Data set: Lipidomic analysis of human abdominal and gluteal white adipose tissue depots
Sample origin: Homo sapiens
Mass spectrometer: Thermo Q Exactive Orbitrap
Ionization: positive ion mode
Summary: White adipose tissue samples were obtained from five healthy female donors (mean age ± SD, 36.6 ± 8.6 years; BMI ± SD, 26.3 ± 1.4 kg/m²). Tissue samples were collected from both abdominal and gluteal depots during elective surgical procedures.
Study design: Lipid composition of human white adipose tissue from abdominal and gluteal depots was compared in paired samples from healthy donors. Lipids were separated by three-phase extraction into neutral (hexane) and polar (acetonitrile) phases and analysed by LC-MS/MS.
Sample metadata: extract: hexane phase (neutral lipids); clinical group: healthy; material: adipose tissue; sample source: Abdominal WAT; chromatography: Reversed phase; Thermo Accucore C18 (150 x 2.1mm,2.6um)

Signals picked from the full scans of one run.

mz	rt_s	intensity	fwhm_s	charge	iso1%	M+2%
682.4318	1990	5.1e4	39	-	-	-
659.5844	1990	4.5e4	36	-	-	-
341.8620	1990	3.8e4	25	-	-	-
379.9372	1990	2.9e4	14	-	-	-
430.7936	1993	1.2e5	57	-	-	-
300.0246	1993	6.1e4	57	-	-	-
752.8735	1993	4.3e4	63	-	-	-
381.8992	1993	4.1e4	41	-	-	-
400.9295	1993	3.3e4	28	-	-	-
612.7609	1993	2.8e4	17	-	-	-
593.3781	1996	5.5e4	90	3	128	-
630.5675	1996	5.5e4	93	-	-	-
338.9115	1996	5.1e4	71	-	-	-
744.0684	1996	4.9e4	52	-	-	-
357.9556	1996	4.6e4	44	-	-	-
279.0327	1996	4.6e4	92	-	-	-
417.8476	1996	3.7e4	38	-	-	-
628.7397	1996	3.3e4	22	-	-	-
436.8792	1996	3.2e4	19	-	-	-
264.9671	1996	3.1e4	44	-	-	-
373.9688	1996	2.7e4	14	-	-	-
530.8884	1996	2.3e4	19	-	-	-
644.9088	1998	5.8e4	63	-	-	-
579.0367	1998	5.2e4	41	-	-	-
659.7514	1998	4.9e4	44	-	-	-
280.9937	1998	3.9e4	52	-	-	-
313.9110	1998	3.8e4	47	-	-	-
376.8208	1998	3.7e4	36	-	-	-
667.0894	1998	3.1e4	22	-	-	-
257.1750	1998	3.0e4	35	-	-	-
463.8904	1998	2.5e4	24	-	-	-
326.9856	2001	5.5e4	57	-	-	-
403.8325	2001	5.3e4	65	-	-	-
752.6744	2001	5.0e4	76	-	-	-
532.8621	2001	4.4e4	63	-	-	-
284.9385	2001	3.6e4	55	-	-	-
630.7343	2001	3.2e4	22	-	-	-
685.5811	2001	2.7e4	74	-	-	-
652.5814	2004	4.2e4	68	-	-	-
260.0018	2004	3.8e4	44	-	-	-
616.7662	2004	3.6e4	44	-	-	-
338.9245	2004	3.0e4	44	-	-	-
723.5982	2004	2.7e4	14	-	-	-
600.7869	2004	2.7e4	30	-	-	-
371.3163	2004	2.3e4	19	-	-	-
464.8742	2007	7.3e4	79	-	-	-
292.9426	2007	5.7e4	63	-	-	-
456.9439	2007	5.6e4	60	-	-	-
307.9545	2007	5.5e4	68	-	-	-
459.8473	2007	4.8e4	57	-	-	-
637.9056	2007	4.3e4	93	-	-	-
546.8656	2007	4.1e4	65	-	-	-
696.4396	2007	4.0e4	28	-	-	-
316.9290	2007	4.0e4	27	-	-	-
486.8083	2007	3.9e4	68	-	-	-
376.8716	2007	3.8e4	60	-	-	-
436.9292	2007	3.8e4	57	-	-	-
788.0948	2007	3.6e4	14	-	-	-
527.8339	2007	3.4e4	60	-	-	-
335.0330	2007	3.3e4	65	-	-	-
351.9866	2007	3.2e4	24	-	-	-
316.2123	2007	2.7e4	49	-	-	-
271.1541	2009	2.8e4	19	-	-	-
645.0758	2012	5.8e4	103	-	-	-
666.9220	2012	4.2e4	44	-	-	-
266.9278	2012	3.6e4	41	-	-	-
526.8457	2012	2.5e4	19	-	-	-
325.9172	2015	3.0e4	41	-	-	-
779.2897	2015	2.9e4	33	-	-	-
342.2278	2015	2.8e4	55	-	-	-
684.7537	2017	3.5e4	65	-	-	-
315.9084	2017	3.3e4	55	-	-	-
754.6194	2017	2.9e4	74	-	-	-
837.7375	2017	2.7e4	25	-	-	-
445.9605	2020	4.3e4	89	-	-	-
519.9044	2020	3.4e4	60	-	-	-
370.9153	2023	4.0e4	87	-	-	-
656.5819	2023	2.9e4	35	-	-	-
303.9393	2023	2.3e4	25	-	-	-
258.2069	2026	3.3e4	65	-	-	-
496.8234	2026	3.1e4	63	-	-	-
325.2376	2026	2.7e4	27	-	-	-
357.3005	2026	2.7e4	27	-	-	-
762.6257	2026	2.6e4	19	-	-	-
542.8230	2028	4.3e4	78	-	-	-
571.7862	2028	2.8e4	25	-	-	-
540.9090	2028	2.7e4	49	-	-	-
768.6356	2028	2.6e4	57	-	-	-
626.4644	2028	2.6e4	24	-	-	-
363.8309	2028	2.5e4	46	-	-	-
919.8162	2028	2.5e4	22	-	-	-
558.5103	2031	2.5e4	16	-	-	-
904.7650	2034	3.2e4	13	-	-	-
267.1596	2034	3.2e4	95	-	-	-
336.1291	2036	3.1e4	14	-	-	-
508.3695	2036	3.0e4	35	-	-	-
834.7192	2036	2.9e4	19	-	-	-
659.7513	2039	3.7e4	25	-	-	-
515.4144	2039	2.8e4	57	-	-	-
292.9861	2042	3.8e4	84	-	-	-
667.0889	2045	2.8e4	22	-	-	-
272.8766	2047	3.0e4	65	-	-	-
346.0100	2047	2.5e4	27	-	-	-
804.6721	2050	3.0e4	35	-	-	-
618.3493	2050	2.6e4	32	-	-	-
723.5981	2050	2.5e4	38	-	-	-
529.4304	2050	2.3e4	14	-	-	-
316.2850	2053	2.9e4	51	-	-	-
272.2224	2053	2.8e4	98	-	-	-
452.2343	2053	2.8e4	73	-	-	-
369.2638	2053	2.5e4	30	-	-	-
637.4043	2056	3.4e4	38	-	-	-
314.1472	2056	3.0e4	41	-	-	-
317.9059	2056	2.7e4	40	-	-	-
340.2936	2056	2.5e4	40	-	-	-
577.8038	2058	3.0e4	13	-	-	-
391.9195	2058	2.8e4	57	-	-	-
863.7883	2058	2.8e4	38	-	-	-
798.7489	2058	2.4e4	24	-	-	-
373.2754	2061	3.0e4	35	-	-	-
664.4579	2061	2.8e4	78	-	-	-
357.3005	2064	2.8e4	11	-	-	-
336.1290	2064	2.8e4	19	-	-	-
615.5570	2066	3.2e4	13	-	-	-
652.2462	2066	2.9e4	19	-	-	-
288.2900	2066	2.4e4	24	-	-	-
414.8073	2069	2.5e4	29	-	-	-
351.8962	2074	2.8e4	51	-	-	-
272.9448	2077	2.7e4	19	-	-	-
470.8220	2079	3.2e4	65	-	-	-
462.3309	2087	3.1e4	29	-	-	-
